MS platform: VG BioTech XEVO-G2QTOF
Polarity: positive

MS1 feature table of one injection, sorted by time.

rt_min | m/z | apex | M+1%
3.06 | 543.143 | 9.9e2 | -
3.06 | 551.123 | 6.6e2 | -
3.06 | 728.174 | 7.2e2 | 38
3.06 | 1116.190 | 5.5e2 | -
3.06 | 499.121 | 7.8e2 | -
3.06 | 401.168 | 5.7e2 | 20
3.06 | 358.110 | 5.1e2 | -
3.06 | 914.207 | 4.1e2 | 26
3.06 | 1117.225 | 8.2e2 | 42
3.07 | 558.613 | 4.7e2 | -
3.07 | 175.148 | 9.2e2 | -
3.07 | 561.109 | 6.3e2 | -
3.07 | 1117.205 | 9.7e2 | 43
3.07 | 499.125 | 9.3e2 | 29
3.07 | 338.094 | 6.4e2 | 15
3.07 | 914.199 | 4.6e2 | -
3.07 | 323.055 | 4.6e2 | -
3.07 | 270.012 | 3.7e2 | -
3.08 | 763.118 | 9.3e2 | -
3.08 | 135.044 | 7.3e2 | -
3.08 | 1117.244 | 3.9e2 | -
3.08 | 735.142 | 3.6e2 | -
3.08 | 731.181 | 4.6e2 | -
3.08 | 913.208 | 8.2e2 | 75
3.08 | 735.160 | 3.6e2 | 64
3.08 | 517.135 | 6.1e2 | -
3.08 | 601.084 | 5.9e2 | -
3.08 | 764.121 | 3.5e2 | -
3.09 | 395.059 | 6.1e2 | -
3.09 | 737.159 | 6.1e2 | -
3.09 | 913.192 | 5.6e2 | -
3.09 | 270.005 | 4.9e2 | -
3.09 | 516.116 | 3.7e2 | -
3.09 | 301.033 | 5.4e2 | -
3.09 | 403.187 | 4.8e2 | -
3.09 | 377.085 | 4.1e2 | -
3.09 | 708.186 | 5.5e2 | -
3.09 | 354.092 | 5.4e2 | -
3.09 | 1116.187 | 5.8e2 | -
3.09 | 914.211 | 3.7e2 | -
3.09 | 358.116 | 5.3e2 | -
3.09 | 1118.218 | 4.6e2 | 44
3.09 | 735.647 | 3.8e2 | -
3.10 | 515.111 | 8.1e2 | -
3.10 | 401.165 | 7.3e2 | -
3.10 | 515.131 | 5.5e2 | -
3.10 | 1116.203 | 7.9e2 | -
3.10 | 1117.230 | 6.0e2 | -
3.10 | 175.148 | 5.8e2 | -
3.10 | 1118.193 | 4.7e2 | -
3.10 | 551.125 | 7.2e2 | -
3.10 | 301.038 | 5.7e2 | -
3.10 | 728.671 | 5.5e2 | -
3.11 | 913.721 | 4.6e2 | -
3.11 | 728.166 | 7.3e2 | -
3.11 | 713.163 | 5.4e2 | 47
3.11 | 551.624 | 4.4e2 | -
3.11 | 913.696 | 4.2e2 | 79
3.11 | 691.181 | 4.0e2 | -
3.11 | 153.090 | 3.9e2 | -
3.11 | 543.636 | 8.7e2 | 64
3.11 | 354.093 | 6.6e2 | -
3.11 | 395.054 | 3.8e2 | 33
3.11 | 1117.213 | 8.0e2 | -
3.11 | 179.034 | 6.4e2 | -
3.11 | 1063.289 | 5.7e2 | -
3.12 | 506.210 | 5.2e2 | -
3.12 | 273.064 | 4.1e2 | -
3.12 | 371.108 | 4.5e2 | -
3.12 | 378.214 | 4.3e2 | -
3.12 | 601.078 | 3.8e2 | -
3.12 | 713.157 | 5.8e2 | -
3.12 | 763.121 | 5.7e2 | -
3.12 | 913.209 | 5.0e2 | -
3.13 | 219.148 | 9.0e2 | -
3.13 | 171.101 | 7.6e2 | -
3.13 | 707.179 | 7.0e2 | -
3.13 | 273.060 | 5.3e2 | -
3.13 | 691.188 | 5.8e2 | -
3.13 | 762.102 | 4.5e2 | -
3.13 | 707.202 | 3.9e2 | -
3.13 | 377.086 | 3.8e2 | -
3.13 | 163.011 | 3.5e2 | -
3.15 | 517.136 | 8.4e2 | 38
3.15 | 402.183 | 1.0e3 | 19
3.15 | 449.108 | 1.0e3 | -
3.15 | 227.165 | 4.1e2 | -
3.16 | 264.123 | 1.1e3 | -
3.16 | 693.204 | 4.4e2 | -
3.16 | 387.205 | 4.2e2 | -
3.16 | 357.104 | 6.6e2 | -
3.16 | 222.118 | 5.8e2 | -
3.16 | 240.132 | 3.6e2 | -
3.16 | 310.144 | 4.0e2 | -
3.16 | 393.151 | 4.2e2 | -
3.16 | 561.163 | 3.7e2 | -
3.16 | 191.144 | 3.5e2 | -
3.17 | 133.065 | 1.0e3 | -
3.17 | 165.053 | 8.7e2 | -
3.17 | 301.071 | 3.5e2 | -
